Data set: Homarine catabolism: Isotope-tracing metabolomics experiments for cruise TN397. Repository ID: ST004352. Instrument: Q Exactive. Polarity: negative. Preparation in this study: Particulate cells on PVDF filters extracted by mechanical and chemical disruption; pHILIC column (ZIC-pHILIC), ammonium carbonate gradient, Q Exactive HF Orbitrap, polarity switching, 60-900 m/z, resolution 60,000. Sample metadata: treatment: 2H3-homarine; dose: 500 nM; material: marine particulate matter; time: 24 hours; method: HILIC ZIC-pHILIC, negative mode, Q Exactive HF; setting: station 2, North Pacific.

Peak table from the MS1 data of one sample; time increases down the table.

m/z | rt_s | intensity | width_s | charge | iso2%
100.039 | 5 | 4.6e5 | 3 | - | -
112.003 | 5 | 3.5e5 | 4 | - | -
126.030 | 5 | 3.2e5 | 4 | - | -
112.014 | 5 | 1.9e5 | 6 | - | -
129.055 | 5 | 1.7e5 | 5 | - | -
129.018 | 5 | 7.9e4 | 7 | - | -
84.019 | 6 | 4.7e5 | 4 | - | -
162.067 | 6 | 4.4e5 | 4 | - | -
101.023 | 6 | 3.8e5 | 5 | - | -
112.039 | 6 | 3.7e5 | 4 | - | -
138.066 | 6 | 3.6e5 | 5 | - | -
87.019 | 6 | 3.6e5 | 4 | - | -
133.040 | 6 | 3.4e5 | 3 | - | -
96.056 | 6 | 3.3e5 | 27 | - | -
101.035 | 6 | 3.2e5 | 5 | - | -
112.998 | 6 | 3.1e5 | 6 | - | -
193.073 | 6 | 2.7e5 | 3 | - | -
134.894 | 6 | 2.7e5 | 16 | - | -
88.003 | 6 | 2.5e5 | 4 | - | -
128.034 | 6 | 2.4e5 | 4 | - | -
189.078 | 6 | 2.2e5 | 5 | - | -
61.115 | 6 | 2.2e5 | 12 | - | -
104.024 | 6 | 2.2e5 | 3 | - | -
154.061 | 6 | 2.1e5 | 4 | - | -
116.034 | 6 | 2.0e5 | 4 | - | -
151.062 | 6 | 1.8e5 | 3 | - | -
165.041 | 6 | 1.8e5 | 5 | - | -
202.073 | 6 | 1.7e5 | 9 | - | -
115.003 | 6 | 1.5e5 | 6 | - | -
188.057 | 6 | 1.2e5 | 5 | - | -
174.067 | 6 | 1.2e5 | 4 | - | -
216.089 | 6 | 1.2e5 | 6 | - | -
136.891 | 6 | 9.8e4 | 8 | - | -
147.056 | 6 | 7.0e4 | 8 | - | -
61.001 | 7 | 4.1e5 | 6 | - | -
117.018 | 7 | 2.1e5 | 12 | - | -
124.087 | 8 | 2.2e5 | 11 | - | -
158.072 | 9 | 9.6e4 | 22 | - | -
213.074 | 10 | 9.0e4 | 9 | - | -
199.074 | 10 | 6.1e4 | 9 | - | -
209.949 | 10 | 1.6e5 | 11 | - | -
112.985 | 10 | 5.6e4 | 16 | - | -
196.063 | 11 | 4.3e4 | 10 | - | -
134.046 | 13 | 4.5e4 | 9 | - | -
61.998 | 13 | 8.8e4 | 7 | - | -
61.027 | 14 | 9.6e4 | 29 | - | -
187.073 | 16 | 6.4e4 | 17 | - | -
199.170 | 17 | 5.7e4 | 31 | - | -
114.935 | 18 | 8.2e4 | 5 | - | -
143.035 | 20 | 8.0e4 | 15 | - | -
189.089 | 20 | 5.1e4 | 11 | - | -
237.089 | 20 | 5.0e4 | 8 | - | -
117.091 | 22 | 7.4e4 | 26 | - | -
199.074 | 22 | 6.4e4 | 9 | - | -
293.176 | 22 | 5.0e4 | 18 | - | -
218.105 | 22 | 4.9e4 | 12 | - | -
201.089 | 22 | 4.9e4 | 7 | - | -
200.058 | 22 | 4.6e4 | 5 | - | -
191.093 | 23 | 8.0e4 | 24 | - | -
96.019 | 23 | 6.0e4 | 10 | - | -
83.043 | 23 | 4.8e4 | 9 | - | -
214.081 | 24 | 7.6e4 | 11 | - | -
123.030 | 24 | 4.5e4 | 10 | - | -
177.078 | 26 | 2.3e5 | 16 | - | -
172.062 | 26 | 1.9e5 | 27 | - | -
213.089 | 26 | 1.2e5 | 12 | - | -
117.020 | 26 | 7.6e4 | 10 | - | -
155.036 | 26 | 7.4e4 | 13 | - | -
336.328 | 26 | 6.9e4 | 133 | - | -
80.024 | 26 | 6.5e4 | 4 | - | -
151.039 | 26 | 5.8e4 | 24 | - | -
227.105 | 26 | 5.3e4 | 12 | - | -
107.060 | 26 | 5.1e4 | 10 | - | -
111.008 | 26 | 4.6e4 | 7 | - | -
61.115 | 27 | 2.5e5 | 29 | - | -
149.083 | 27 | 5.4e4 | 6 | - | -
178.073 | 27 | 4.4e4 | 4 | - | -
137.071 | 28 | 5.5e4 | 18 | - | -
183.067 | 30 | 8.6e4 | 48 | - | -
212.236 | 30 | 4.1e4 | 6 | - | -
238.128 | 30 | 5.3e4 | 41 | - | -
284.268 | 32 | 1.2e5 | 22 | - | -
95.975 | 32 | 7.0e4 | 65 | - | -
111.044 | 32 | 6.0e4 | 9 | - | -
115.014 | 32 | 4.7e4 | 12 | - | -
249.046 | 32 | 4.4e4 | 6 | - | -
61.027 | 32 | 8.7e4 | 29 | - | -
134.071 | 33 | 2.3e5 | 10 | - | -
93.019 | 33 | 8.5e4 | 17 | - | -
146.046 | 33 | 7.5e4 | 41 | - | -
114.935 | 33 | 7.4e4 | 16 | - | -
131.043 | 33 | 5.8e4 | 9 | - | -
179.057 | 33 | 5.2e4 | 10 | - | -
98.955 | 33 | 4.5e4 | 23 | - | -
151.051 | 34 | 5.1e4 | 5 | - | -
134.046 | 34 | 5.1e4 | 21 | - | -
76.987 | 36 | 4.4e5 | 8 | - | -
80.024 | 36 | 6.5e4 | 14 | - | -
213.089 | 37 | 7.8e4 | 8 | - | -
139.050 | 37 | 7.4e4 | 14 | - | -
178.073 | 37 | 4.7e4 | 8 | - | -
114.935 | 37 | 4.5e4 | 4 | - | -
149.054 | 37 | 4.5e4 | 7 | - | -
117.091 | 38 | 8.4e4 | 20 | - | -
199.073 | 38 | 6.6e4 | 9 | - | -
193.073 | 38 | 4.5e4 | 8 | - | -
170.996 | 39 | 7.0e4 | 73 | - | -
293.176 | 39 | 5.8e4 | 13 | - | -
107.049 | 39 | 4.8e4 | 10 | - | -
61.036 | 40 | 1.3e5 | 13 | - | -
115.003 | 40 | 4.8e4 | 8 | - | -
61.027 | 42 | 1.0e5 | 29 | - | -
154.061 | 42 | 4.3e4 | 14 | - | -
112.985 | 43 | 5.1e4 | 23 | - | -
214.080 | 45 | 1.3e5 | 29 | - | -
114.935 | 46 | 6.3e4 | 10 | - | -
79.956 | 46 | 4.6e4 | 10 | - | -
115.014 | 46 | 4.3e4 | 6 | - | -
94.004 | 47 | 7.4e4 | 14 | - | -
211.912 | 47 | 5.2e4 | 10 | - | -
126.030 | 47 | 4.2e4 | 11 | - | -
61.002 | 48 | 3.2e5 | 7 | - | -
113.023 | 49 | 4.3e4 | 8 | - | -
61.017 | 52 | 3.8e5 | 13 | - | -
114.935 | 52 | 7.6e4 | 14 | - | -
178.062 | 52 | 5.0e4 | 15 | - | -
239.113 | 52 | 4.5e4 | 64 | - | -
117.019 | 53 | 6.9e4 | 14 | - | -
122.035 | 56 | 4.0e5 | 27 | - | -
61.036 | 56 | 1.0e5 | 34 | - | -
239.106 | 56 | 7.3e4 | 82 | - | -
99.055 | 56 | 5.3e4 | 15 | - | -
80.011 | 56 | 4.9e4 | 12 | - | -
152.082 | 56 | 4.4e4 | 7 | - | -
218.105 | 57 | 4.9e4 | 12 | - | -
98.955 | 57 | 4.4e4 | 12 | - | -
201.089 | 57 | 4.2e4 | 7 | - | -
137.071 | 59 | 4.6e4 | 7 | - | -
213.089 | 60 | 8.5e4 | 17 | - | -
83.043 | 60 | 5.0e4 | 12 | - | -
99.008 | 60 | 4.2e4 | 5 | - | -
214.081 | 63 | 8.3e4 | 8 | - | -
121.059 | 63 | 4.8e4 | 8 | - | -
227.105 | 65 | 5.0e4 | 10 | - | -
61.001 | 66 | 2.4e5 | 4 | - | -
96.959 | 67 | 4.6e5 | 49 | - | -
114.935 | 68 | 8.8e4 | 13 | - | -
74.993 | 68 | 5.2e4 | 15 | - | -
107.049 | 69 | 5.6e4 | 45 | - | -
230.105 | 69 | 5.6e4 | 22 | - | -
61.027 | 70 | 9.5e4 | 14 | - | -
213.089 | 70 | 7.7e4 | 5 | - | -
158.035 | 70 | 4.1e4 | 8 | - | -
311.169 | 70 | 6.4e4 | 19 | - | -
243.100 | 70 | 4.9e4 | 14 | - | -
146.054 | 72 | 9.6e4 | 54 | - | -
176.094 | 72 | 5.4e4 | 14 | - | -
147.056 | 72 | 4.6e4 | 15 | - | -
215.105 | 72 | 4.6e4 | 11 | - | -
83.032 | 72 | 4.4e4 | 6 | - | -
61.001 | 73 | 4.0e5 | 6 | - | -
176.057 | 74 | 9.8e4 | 10 | - | -
401.028 | 74 | 7.0e4 | 8 | - | -
229.084 | 74 | 4.9e4 | 10 | - | -
115.006 | 74 | 4.4e4 | 12 | - | -
149.046 | 75 | 4.6e5 | 4 | - | -
159.067 | 75 | 4.6e5 | 16 | 1 | -
108.019 | 75 | 4.5e5 | 5 | - | -
65.997 | 75 | 4.4e5 | 14 | - | -
84.019 | 75 | 4.3e5 | 4 | - | -
67.029 | 75 | 3.9e5 | 15 | - | -
93.008 | 75 | 3.8e5 | 13 | - | -
111.019 | 75 | 3.6e5 | 11 | - | -
135.067 | 75 | 3.6e5 | 13 | - | -
96.056 | 75 | 3.6e5 | 40 | - | -
121.040 | 75 | 3.5e5 | 9 | - | -
113.035 | 75 | 3.2e5 | 4 | - | -
175.062 | 75 | 3.2e5 | 6 | - | -
177.078 | 75 | 3.2e5 | 17 | - | -
125.035 | 75 | 3.2e5 | 4 | - | -
134.071 | 75 | 3.1e5 | 6 | - | -
173.083 | 75 | 3.0e5 | 14 | - | -
144.056 | 75 | 2.9e5 | 27 | - | -
116.024 | 75 | 2.9e5 | 30 | - | -
189.078 | 75 | 2.5e5 | 22 | - | -
112.051 | 75 | 2.4e5 | 6 | - | -
98.035 | 75 | 2.4e5 | 5 | - | -
161.046 | 75 | 2.3e5 | 4 | - | -
104.024 | 75 | 2.3e5 | 4 | - | -
160.062 | 75 | 2.3e5 | 4 | - | -
165.078 | 75 | 2.2e5 | 5 | - | -
94.004 | 75 | 2.1e5 | 5 | - | -
94.040 | 75 | 2.1e5 | 4 | - | -
161.083 | 75 | 2.1e5 | 31 | - | -
198.078 | 75 | 2.1e5 | 19 | - | -
137.035 | 75 | 2.0e5 | 4 | - | -
100.039 | 75 | 2.0e5 | 17 | - | -
162.078 | 75 | 2.0e5 | 35 | - | -
138.030 | 75 | 2.0e5 | 4 | - | -
123.067 | 75 | 1.9e5 | 22 | - | -
